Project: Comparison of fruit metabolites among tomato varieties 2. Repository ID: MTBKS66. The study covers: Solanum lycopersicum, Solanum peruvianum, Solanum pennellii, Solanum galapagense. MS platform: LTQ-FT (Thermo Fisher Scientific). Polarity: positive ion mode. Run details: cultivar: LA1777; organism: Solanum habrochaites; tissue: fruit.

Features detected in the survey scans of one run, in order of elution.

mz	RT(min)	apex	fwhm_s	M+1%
415.119	18.12	3.4e4	10	-
343.101	18.12	3.2e4	10	-
249.206	18.12	2.9e4	43	-
610.213	18.12	1.1e4	38	-
207.159	18.15	1.3e4	28	-
491.213	18.18	4.6e4	8	-
360.130	18.18	1.8e4	8	-
239.212	18.18	1.1e4	12	-
391.285	18.18	8.6e3	25	-
236.184	18.22	4.6e4	23	-
378.039	18.22	2.7e4	15	-
325.113	18.22	1.3e4	12	-
541.282	18.22	1.2e4	31	-
464.213	18.25	7.3e4	9	-
540.948	18.25	2.8e4	35	-
357.118	18.25	2.7e4	10	-
469.354	18.25	2.0e4	24	-
388.179	18.25	1.6e4	11	-
1103.706	18.25	1.0e4	26	-
502.255	18.28	5.1e4	13	-
622.178	18.28	4.3e4	7	-
266.233	18.28	2.9e4	31	-
610.275	18.28	2.3e4	37	-
581.246	18.28	1.9e4	7	-
550.233	18.28	1.5e4	21	-
810.436	18.28	9.1e3	34	-
502.248	18.28	7.7e3	7	-
142.098	18.31	5.0e4	9	-
790.199	18.31	2.6e4	29	-
198.185	18.31	1.6e4	25	-
612.209	18.31	1.1e4	34	-
365.180	18.34	5.4e4	6	-
235.182	18.34	3.2e4	23	-
1119.731	18.34	1.0e4	19	-
591.267	18.38	6.4e4	10	-
142.098	18.38	6.3e4	8	-
377.042	18.38	5.3e4	65	-
630.279	18.38	3.9e4	8	-
609.293	18.38	2.4e4	48	35
591.255	18.38	1.4e4	8	-
707.183	18.41	5.9e4	16	-
236.184	18.41	5.0e4	25	-
540.613	18.41	3.1e4	41	-
609.301	18.41	1.2e4	35	-
818.415	18.41	1.0e4	51	-
540.603	18.41	8.5e3	13	-
605.246	18.44	1.9e4	8	-
447.223	18.44	1.4e4	21	-
535.146	18.48	4.6e4	10	-
527.308	18.48	3.4e4	6	-
689.320	18.48	2.4e4	16	-
207.159	18.48	1.2e4	18	-
308.001	18.48	1.2e4	21	-
379.039	18.51	5.7e4	49	-
462.162	18.51	2.1e4	8	-
697.186	18.51	2.1e4	12	-
811.401	18.51	8.0e3	18	-
376.034	18.54	6.1e4	272	22
683.221	18.54	2.1e4	12	-
325.113	18.54	1.5e4	18	-
487.167	18.57	4.9e4	9	-
355.099	18.57	4.5e4	14	-
445.141	18.57	4.0e4	11	-
376.043	18.57	2.9e4	23	-
294.264	18.57	2.1e4	37	-
326.124	18.57	2.0e4	9	-
445.145	18.57	1.4e4	13	-
373.109	18.60	3.7e4	9	-
374.141	18.60	1.2e4	17	-
142.098	18.64	6.6e4	11	-
519.172	18.64	4.8e4	11	-
357.115	18.64	2.2e4	11	-
743.315	18.67	3.9e4	11	-
730.259	18.67	3.8e4	9	-
549.256	18.67	3.1e4	8	-
263.149	18.67	2.2e4	8	-
391.285	18.67	9.7e3	23	-
143.118	18.70	1.1e4	31	-
810.380	18.70	7.5e3	15	-
593.281	18.73	3.2e4	13	-
499.256	18.73	3.2e4	11	-
370.185	18.73	3.2e4	8	-
266.233	18.73	2.9e4	15	-
594.129	18.73	2.1e4	6	-
988.475	18.73	1.4e4	15	-
207.159	18.73	1.2e4	13	-
810.437	18.73	9.1e3	21	-
445.200	18.73	8.8e3	13	-
532.223	18.76	6.3e4	10	24
610.177	18.76	1.2e4	9	-
532.214	18.76	8.5e3	10	-
378.039	18.79	3.0e4	58	-
525.272	18.79	2.5e4	13	-
432.145	18.79	2.5e4	8	-
965.397	18.79	2.3e4	21	67
431.228	18.79	1.4e4	11	-
195.088	18.79	1.4e4	56	-
309.998	18.79	1.3e4	59	-
593.271	18.79	7.5e3	8	-
236.115	18.79	7.4e3	11	-
447.144	18.83	3.9e4	8	-
385.112	18.83	3.0e4	8	-
249.206	18.83	2.9e4	25	-
324.208	18.83	1.3e4	15	-
142.098	18.86	6.7e4	31	-
641.209	18.86	3.4e4	6	-
447.223	18.86	2.2e4	11	-
1118.728	18.86	1.8e4	49	79
224.186	18.86	1.8e4	30	-
294.264	18.86	1.5e4	11	-
610.213	18.86	8.4e3	16	-
810.399	18.89	1.9e4	66	-
575.271	18.92	1.4e4	15	-
709.200	18.95	3.1e4	8	-
971.394	18.98	7.8e4	7	-
1112.358	18.98	7.5e4	7	-
503.217	18.98	2.0e4	10	-
367.198	19.00	2.7e4	7	-
486.261	19.00	6.5e3	14	-
142.098	19.03	6.6e4	22	-
299.023	19.03	2.2e4	7	-
612.182	19.06	2.7e4	7	-
737.327	19.09	5.7e4	8	-
487.167	19.09	4.1e4	9	-
417.171	19.09	3.7e4	8	-
309.998	19.09	1.2e4	27	-
434.203	19.12	7.9e4	10	-
426.086	19.12	5.0e4	10	-
447.223	19.12	3.1e4	10	-
415.124	19.12	2.6e4	16	-
381.036	19.12	1.7e4	15	-
198.185	19.12	1.6e4	18	-
933.268	19.16	4.3e4	10	-
285.170	19.16	2.4e4	8	-
439.255	19.19	2.8e4	13	-
249.206	19.19	2.8e4	22	-
429.212	19.22	7.1e4	7	-
591.255	19.22	2.9e4	5	-
810.436	19.22	1.1e4	22	-
391.284	19.22	9.2e3	12	-
484.182	19.25	7.8e4	11	18
543.219	19.25	4.4e4	5	-
540.948	19.25	3.2e4	60	-
304.248	19.25	2.7e4	8	-
811.922	19.25	2.4e4	22	-
239.212	19.25	1.5e4	64	-
484.175	19.25	1.1e4	13	-
527.167	19.28	5.2e4	9	24
609.301	19.28	1.0e4	58	-
515.204	19.31	7.7e4	7	-
557.281	19.31	5.8e4	12	-
143.118	19.31	1.3e4	12	-
515.212	19.31	1.1e4	7	-
485.123	19.31	9.1e3	20	-
810.938	19.31	8.4e3	22	-
304.249	19.34	6.2e4	7	-
324.208	19.34	1.3e4	16	-
465.234	19.34	1.0e4	12	-
485.138	19.34	5.4e3	22	-
142.098	19.36	5.7e4	18	-
377.042	19.36	5.3e4	40	-
487.167	19.36	3.7e4	9	-
735.310	19.40	5.8e4	7	-
357.119	19.40	3.6e4	10	-
593.282	19.40	3.4e4	11	-
198.186	19.40	1.9e4	20	-
283.154	19.40	1.2e4	7	-
479.203	19.43	6.1e4	9	-
723.363	19.43	4.8e4	11	-
142.098	19.43	4.8e4	16	-
249.206	19.43	3.6e4	23	-
457.150	19.43	2.2e4	7	-
533.250	19.46	1.7e4	11	-
445.208	19.46	1.3e4	14	-
224.186	19.46	1.2e4	53	-
818.414	19.46	1.2e4	29	-
610.213	19.46	1.1e4	65	-
445.129	19.49	4.6e4	9	-
591.267	19.49	4.0e4	11	36
376.043	19.49	3.0e4	88	-
143.118	19.49	1.2e4	15	-
379.035	19.49	1.2e4	21	-
308.001	19.49	1.1e4	23	-
142.098	19.52	7.1e4	20	-
823.330	19.55	6.4e4	7	-
555.284	19.55	5.0e4	7	-
644.323	19.55	4.8e4	8	-
534.240	19.55	3.5e4	9	-
619.211	19.55	2.5e4	19	-
502.306	19.55	2.1e4	7	-
447.224	19.58	2.7e4	9	-
610.297	19.58	7.9e3	29	-
485.130	19.61	4.2e4	61	-
386.164	19.61	2.7e4	21	-
325.112	19.61	2.2e4	22	-
443.182	19.64	6.6e4	7	-
450.141	19.64	3.8e4	13	-
533.252	19.67	4.3e4	8	-
295.103	19.71	3.5e4	17	-
621.242	19.71	3.4e4	12	-
547.146	19.71	3.2e4	11	-
509.167	19.71	2.7e4	8	-
475.160	19.71	2.4e4	8	-
659.197	19.71	2.1e4	8	-
456.181	19.74	3.0e4	8	-
381.036	19.74	1.9e4	84	-
611.151	19.77	5.8e4	6	-
408.130	19.77	2.6e4	10	-
431.223	19.77	1.8e4	10	-
534.776	19.80	6.0e4	8	-
593.270	19.80	1.7e4	8	-
142.098	19.84	7.2e4	12	-
448.125	19.84	5.2e4	8	-
947.288	19.84	1.8e4	10	-
823.329	19.84	1.3e4	12	-
347.134	19.87	7.0e4	8	-
143.118	19.87	1.7e4	28	-
810.883	19.87	9.4e3	32	-
142.097	19.90	7.0e4	8	-
365.145	19.90	6.2e4	6	-
589.314	19.90	4.2e4	8	-
757.204	19.90	1.8e4	8	-
294.264	19.90	1.5e4	68	-
198.185	19.90	1.4e4	27	-
377.038	19.90	1.2e4	13	-
1050.554	19.93	6.9e4	8	-
652.407	19.93	6.3e4	8	-
599.199	19.93	4.9e4	7	-
412.197	19.93	4.7e4	7	-
235.179	19.93	3.2e4	69	-
609.293	19.93	2.6e4	58	-
239.212	19.93	1.5e4	16	-
377.042	19.97	5.5e4	34	-
591.267	19.97	4.0e4	9	-
379.035	19.97	9.2e3	61	-
252.217	19.97	8.8e3	17	-
597.135	20.00	8.2e4	7	-
517.193	20.00	5.7e4	7	-
236.184	20.00	5.4e4	25	-
308.113	20.00	4.7e4	7	-
591.187	20.00	1.9e4	13	-
467.119	20.00	1.7e4	61	-
532.214	20.03	5.4e4	7	-
818.414	20.03	1.2e4	17	84
575.261	20.05	2.8e4	9	-
195.088	20.05	1.1e4	9	-
233.154	20.08	4.8e4	7	-
378.041	20.08	2.7e4	13	-
534.240	20.08	2.5e4	11	-
487.168	20.11	4.7e4	9	-
593.283	20.14	5.5e4	9	-
525.770	20.14	4.3e4	7	-
266.233	20.14	2.2e4	11	-
609.302	20.14	1.2e4	20	-
533.251	20.18	3.9e4	11	-
751.304	20.21	2.8e4	11	-
142.098	20.24	7.2e4	27	-
589.250	20.24	1.4e4	12	-
369.114	20.26	1.6e4	12	-
429.213	20.29	7.3e4	16	22
445.208	20.29	4.0e4	7	-
667.189	20.29	3.3e4	7	-
515.177	20.29	2.5e4	14	-
265.144	20.29	2.3e4	9	-
533.775	20.29	8.8e3	7	-
524.771	20.32	4.2e4	7	-
427.197	20.32	2.5e4	9	-
377.042	20.35	5.5e4	47	-
411.202	20.35	3.7e4	9	-
476.200	20.35	1.7e4	6	-
593.389	20.35	1.4e4	10	-
610.214	20.35	1.2e4	60	-
810.437	20.35	8.0e3	32	-
476.185	20.38	4.3e4	9	-
266.233	20.38	2.9e4	84	-
810.399	20.38	2.1e4	35	55
309.998	20.38	1.2e4	10	-
236.179	20.38	6.4e3	15	-
142.098	20.41	7.0e4	6	-
811.422	20.41	6.4e4	66	-
1048.536	20.41	4.2e4	17	53
503.185	20.41	4.1e4	8	-
432.232	20.41	2.5e4	8	-
1118.728	20.41	2.4e4	31	71
730.331	20.41	2.3e4	20	-
447.223	20.41	9.9e3	17	-
485.121	20.41	8.7e3	11	-
378.039	20.44	3.0e4	13	-
669.204	20.44	2.8e4	8	-
380.043	20.44	6.1e3	13	-
517.184	20.48	4.3e4	8	-
294.264	20.48	1.3e4	32	-
737.308	20.48	1.3e4	13	-
810.450	20.48	6.2e3	12	-
142.098	20.51	7.0e4	15	-
600.329	20.51	3.0e4	10	-
823.327	20.51	2.4e4	12	-
609.293	20.51	2.2e4	55	-
533.203	20.54	6.6e4	8	13
249.206	20.54	3.5e4	75	-
1050.521	20.54	3.1e4	13	52
767.831	20.54	2.3e4	10	94
267.159	20.54	2.0e4	8	-
224.186	20.54	1.4e4	58	-
377.038	20.54	9.6e3	32	-
525.770	20.57	8.2e4	8	57
594.391	20.57	6.0e4	8	-
540.613	20.57	3.8e4	28	86
619.211	20.57	3.3e4	11	-
458.160	20.57	2.3e4	11	-
207.159	20.57	1.2e4	21	-
609.302	20.57	1.0e4	26	-
324.208	20.57	1.0e4	23	-
810.900	20.60	1.8e4	50	-
810.382	20.60	7.6e3	21	-
534.280	20.64	2.0e4	8	-
1123.684	20.64	1.2e4	25	-
235.175	20.64	6.1e3	17	-
554.772	20.67	7.0e4	7	-
555.784	20.67	5.1e4	7	36
587.235	20.67	3.5e4	19	-
325.112	20.67	3.5e4	17	-
489.199	20.67	2.2e4	9	-
457.150	20.67	1.5e4	13	-
593.282	20.70	3.7e4	11	-
251.163	20.70	2.1e4	21	-
239.212	20.70	1.7e4	21	-
506.225	20.76	8.5e4	8	-
823.329	20.76	4.1e4	10	-
813.305	20.76	2.5e4	9	-
612.210	20.76	1.2e4	21	-
810.939	20.76	7.0e3	27	-
379.039	20.79	5.6e4	137	-
591.247	20.79	2.4e4	11	-
591.269	20.79	8.8e3	13	-
501.234	20.82	6.9e4	8	-
481.200	20.82	3.5e4	8	-
233.154	20.82	2.6e4	8	-
448.255	20.86	8.5e4	10	-
413.218	20.86	6.2e4	15	-
589.251	20.86	5.4e4	10	-
813.378	20.86	4.0e4	6	-
517.229	20.86	3.9e4	8	-
207.159	20.86	1.2e4	24	-
142.098	20.89	8.3e4	27	-
464.156	20.89	8.0e4	6	-
431.223	20.89	3.1e4	13	-
610.274	20.89	2.2e4	58	-
476.192	20.92	4.1e4	8	-
737.308	20.92	2.8e4	19	-
448.119	20.92	1.8e4	18	-
382.030	20.92	1.3e4	27	-
557.261	20.95	4.5e4	17	-
754.354	20.95	3.2e4	9	-
249.206	20.95	3.1e4	25	-
469.355	20.95	2.3e4	53	-
294.265	20.95	1.5e4	15	-
487.168	20.98	7.0e4	15	-
413.212	20.98	1.4e4	10	-
515.758	21.01	7.0e4	6	-
531.780	21.04	7.0e4	6	-
236.184	21.04	4.9e4	12	-
487.159	21.04	1.5e4	10	-
575.272	21.06	7.5e4	21	-
449.146	21.06	5.3e4	5	-
308.001	21.06	1.6e4	29	-
575.261	21.09	9.9e3	19	-
379.040	21.12	5.1e4	15	-
811.922	21.12	1.6e4	9	-
233.154	21.12	1.4e4	7	-
678.300	21.15	8.2e4	7	-
499.211	21.15	6.3e4	7	-
511.313	21.15	4.2e4	7	-
593.261	21.15	1.6e4	17	-
1048.541	21.18	4.8e4	7	-
267.160	21.18	4.0e4	6	-
411.203	21.18	3.6e4	9	-
576.275	21.18	1.8e4	19	-
450.745	21.24	2.3e4	10	-
457.150	21.26	6.7e4	6	-
577.373	21.26	6.6e4	11	-
325.114	21.26	4.4e4	10	-
450.752	21.26	2.9e4	10	-
1032.632	21.29	6.9e4	8	90
527.769	21.29	6.4e4	10	-
394.321	21.29	5.6e4	13	-
435.740	21.29	4.7e4	10	-
810.933	21.31	7.8e4	13	-
769.346	21.31	6.3e4	6	-
142.098	21.37	7.6e4	44	-
739.343	21.37	4.6e4	5	-
505.127	21.40	8.0e4	9	23
395.228	21.40	8.0e4	7	-
427.198	21.40	3.0e4	7	-
236.184	21.45	5.2e4	14	-
249.206	21.45	3.4e4	58	-
469.355	21.45	1.9e4	19	-
810.398	21.45	1.8e4	42	98
377.042	21.48	5.5e4	53	-
592.297	21.48	2.6e4	7	-
